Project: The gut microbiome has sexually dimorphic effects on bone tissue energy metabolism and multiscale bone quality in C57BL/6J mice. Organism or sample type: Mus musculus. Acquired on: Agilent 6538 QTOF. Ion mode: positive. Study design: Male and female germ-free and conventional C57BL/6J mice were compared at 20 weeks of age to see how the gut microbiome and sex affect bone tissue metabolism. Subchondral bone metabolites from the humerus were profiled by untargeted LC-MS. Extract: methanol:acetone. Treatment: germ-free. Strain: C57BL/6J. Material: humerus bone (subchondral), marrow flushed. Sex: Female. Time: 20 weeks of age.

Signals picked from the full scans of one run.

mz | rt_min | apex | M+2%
136.110 | 3.57 | 5.4e4 | -
262.196 | 3.57 | 2.6e4 | -
118.120 | 3.57 | 2.4e4 | -
230.108 | 3.57 | 1.5e4 | -
122.095 | 3.59 | 2.7e5 | -
102.088 | 3.59 | 1.5e5 | -
569.309 | 3.59 | 1.2e5 | -
112.895 | 3.63 | 1.4e5 | -
585.277 | 3.66 | 1.5e5 | 13
570.313 | 3.66 | 2.7e4 | -
114.891 | 3.68 | 7.2e4 | -
586.279 | 3.68 | 3.7e4 | 11
204.118 | 3.72 | 2.1e4 | -
160.127 | 3.75 | 2.2e4 | -
188.031 | 3.77 | 1.5e4 | -
104.524 | 3.77 | 1.1e4 | -
104.104 | 3.79 | 8.8e6 | -
104.435 | 3.79 | 1.7e4 | -
104.474 | 3.79 | 1.5e4 | -
104.499 | 3.79 | 1.3e4 | -
104.552 | 3.81 | 1.1e4 | -
596.325 | 3.84 | 1.4e4 | -
112.046 | 3.86 | 6.6e4 | -
282.043 | 3.86 | 4.3e4 | -
629.305 | 3.88 | 2.0e5 | 12
266.068 | 3.88 | 3.5e4 | -
184.089 | 3.88 | 1.5e4 | -
613.328 | 3.91 | 1.1e5 | 8
162.109 | 3.91 | 9.3e4 | -
200.064 | 3.91 | 2.9e4 | -
206.170 | 3.93 | 6.7e4 | -
192.121 | 3.93 | 2.1e4 | -
229.149 | 3.93 | 1.0e4 | -
250.196 | 3.95 | 6.3e4 | -
192.116 | 3.95 | 2.5e4 | -
192.010 | 4.00 | 6.7e4 | -
176.035 | 4.00 | 4.7e4 | -
207.982 | 4.00 | 2.2e4 | -
618.343 | 4.02 | 1.4e4 | -
316.206 | 4.02 | 1.2e4 | -
136.045 | 4.04 | 3.3e4 | -
170.028 | 4.06 | 5.1e4 | -
154.056 | 4.06 | 4.0e4 | -
114.062 | 4.06 | 1.4e4 | -
132.075 | 4.09 | 3.5e5 | -
169.983 | 4.09 | 1.9e5 | -
148.000 | 4.09 | 1.7e5 | -
332.953 | 4.09 | 6.2e4 | -
316.974 | 4.09 | 4.7e4 | -
936.902 | 4.09 | 1.2e4 | -
920.928 | 4.09 | 1.0e4 | -
185.958 | 4.11 | 1.1e5 | -
126.019 | 4.11 | 8.2e4 | -
479.942 | 4.11 | 4.8e4 | -
463.970 | 4.11 | 3.5e4 | -
348.923 | 4.11 | 3.4e4 | -
495.920 | 4.11 | 2.9e4 | -
626.942 | 4.11 | 2.8e4 | -
163.975 | 4.11 | 2.5e4 | -
642.918 | 4.11 | 2.0e4 | -
294.997 | 4.11 | 1.7e4 | -
523.040 | 4.11 | 1.7e4 | -
398.027 | 4.11 | 1.7e4 | -
457.967 | 4.11 | 1.5e4 | -
773.934 | 4.11 | 1.5e4 | -
435.984 | 4.11 | 1.4e4 | -
441.988 | 4.11 | 1.4e4 | -
610.971 | 4.11 | 1.3e4 | -
334.949 | 4.11 | 1.2e4 | -
773.063 | 4.11 | 1.0e4 | -
673.330 | 4.13 | 1.5e5 | 14
657.354 | 4.13 | 8.2e4 | 8
420.005 | 4.13 | 1.9e4 | -
789.911 | 4.13 | 1.3e4 | -
390.906 | 4.18 | 1.0e4 | -
640.354 | 4.22 | 1.4e4 | -
187.955 | 4.27 | 1.4e4 | -
364.901 | 4.36 | 1.3e4 | -
717.353 | 4.38 | 9.2e4 | 17
701.385 | 4.38 | 3.6e4 | -
362.189 | 4.38 | 2.6e4 | -
203.929 | 4.43 | 1.5e4 | -
201.928 | 4.45 | 7.6e4 | -
167.152 | 4.50 | 3.1e4 | -
112.895 | 4.52 | 1.8e4 | -
321.928 | 4.52 | 1.0e4 | -
103.952 | 4.54 | 7.3e4 | -
122.923 | 4.54 | 1.8e4 | -
105.951 | 4.56 | 3.7e4 | -
162.123 | 4.56 | 1.8e4 | -
102.127 | 4.59 | 2.9e5 | -
692.369 | 4.61 | 1.2e4 | -
104.264 | 4.61 | 1.1e4 | -
761.378 | 4.63 | 6.2e4 | 17
250.196 | 4.63 | 6.0e4 | -
206.170 | 4.63 | 4.6e4 | -
208.007 | 4.63 | 2.3e4 | -
192.034 | 4.63 | 2.3e4 | -
176.062 | 4.63 | 1.8e4 | -
400.174 | 4.63 | 1.5e4 | -
384.196 | 4.63 | 1.1e4 | -
761.388 | 4.65 | 6.4e4 | 16
132.099 | 4.65 | 5.5e4 | -
294.221 | 4.65 | 2.2e4 | -
745.408 | 4.65 | 1.2e4 | -
120.078 | 4.68 | 2.8e5 | -
103.053 | 4.68 | 5.1e4 | -
107.045 | 4.68 | 1.3e4 | -
304.147 | 4.68 | 1.1e4 | -
136.074 | 4.70 | 5.8e4 | -
123.042 | 4.70 | 2.8e4 | -
176.159 | 4.70 | 2.6e4 | -
348.169 | 4.70 | 2.4e4 | -
226.022 | 4.70 | 1.3e4 | -
119.048 | 4.70 | 1.2e4 | -
120.097 | 4.72 | 8.0e4 | -
165.050 | 4.72 | 2.3e4 | -
182.075 | 4.72 | 1.0e4 | -
207.982 | 4.75 | 4.4e4 | -
392.199 | 4.75 | 3.6e4 | -
141.134 | 4.75 | 1.3e4 | -
354.244 | 4.75 | 1.3e4 | -
192.010 | 4.77 | 8.5e4 | -
102.088 | 4.77 | 6.8e4 | -
361.031 | 4.77 | 2.5e4 | -
139.121 | 4.77 | 2.3e4 | -
200.064 | 4.77 | 2.3e4 | -
748.516 | 4.77 | 1.4e4 | -
138.097 | 4.77 | 1.0e4 | -
162.109 | 4.79 | 1.9e5 | -
792.543 | 4.79 | 5.0e4 | 18
345.061 | 4.79 | 3.2e4 | -
814.527 | 4.79 | 1.6e4 | -
267.107 | 4.79 | 1.5e4 | -
790.527 | 4.79 | 1.4e4 | -
830.495 | 4.79 | 1.3e4 | -
103.036 | 4.79 | 1.3e4 | -
222.164 | 4.79 | 1.3e4 | -
192.121 | 4.81 | 2.0e5 | -
923.611 | 4.81 | 1.9e4 | -
193.120 | 4.81 | 1.7e4 | -
188.065 | 4.84 | 5.1e4 | -
323.077 | 4.84 | 2.8e4 | -
764.510 | 4.84 | 2.7e4 | -
184.089 | 4.84 | 2.7e4 | -
115.048 | 4.84 | 2.2e4 | -
768.544 | 4.84 | 1.6e4 | -
454.150 | 4.84 | 1.5e4 | -
251.132 | 4.84 | 1.2e4 | -
482.139 | 4.84 | 1.1e4 | -
132.075 | 4.86 | 2.8e6 | 1
170.028 | 4.86 | 1.4e5 | -
114.062 | 4.86 | 8.8e4 | -
263.143 | 4.86 | 7.8e4 | -
332.198 | 4.86 | 7.2e4 | -
438.173 | 4.86 | 3.7e4 | -
416.193 | 4.86 | 2.9e4 | -
678.330 | 4.86 | 1.8e4 | -
414.195 | 4.86 | 1.7e4 | -
569.242 | 4.86 | 1.3e4 | -
146.056 | 4.86 | 1.3e4 | -
825.371 | 4.86 | 1.3e4 | -
432.166 | 4.86 | 1.2e4 | -
231.164 | 4.86 | 1.2e4 | -
700.307 | 4.86 | 1.1e4 | -
432.115 | 4.86 | 1.0e4 | -
301.097 | 4.86 | 1.0e4 | -
154.056 | 4.88 | 3.3e5 | -
136.045 | 4.88 | 2.3e5 | -
285.124 | 4.88 | 1.2e5 | -
176.035 | 4.88 | 9.0e4 | -
307.108 | 4.88 | 6.6e4 | -
329.087 | 4.88 | 3.3e4 | -
805.411 | 4.88 | 3.2e4 | -
844.363 | 4.88 | 1.3e4 | -
286.123 | 4.88 | 1.3e4 | -
605.216 | 4.88 | 1.3e4 | -
266.193 | 4.90 | 2.8e4 | -
288.174 | 4.90 | 2.1e4 | -
604.207 | 4.90 | 1.6e4 | -
789.433 | 4.90 | 1.6e4 | -
406.214 | 4.90 | 1.4e4 | -
118.063 | 4.90 | 1.2e4 | -
132.255 | 4.90 | 1.0e4 | -
582.227 | 4.93 | 3.6e4 | -
208.112 | 4.93 | 2.9e4 | -
392.165 | 4.95 | 4.5e4 | -
376.187 | 4.97 | 2.7e5 | -
203.135 | 4.97 | 8.7e4 | -
241.147 | 4.97 | 2.1e4 | -
137.073 | 4.97 | 1.9e4 | -
568.239 | 4.97 | 1.3e4 | -
387.277 | 4.97 | 1.2e4 | -
120.078 | 5.00 | 8.7e5 | -
136.074 | 5.00 | 2.2e5 | -
229.149 | 5.00 | 1.9e5 | -
103.053 | 5.00 | 1.5e5 | -
123.042 | 5.00 | 1.1e5 | -
165.050 | 5.00 | 9.1e4 | -
119.048 | 5.00 | 5.6e4 | -
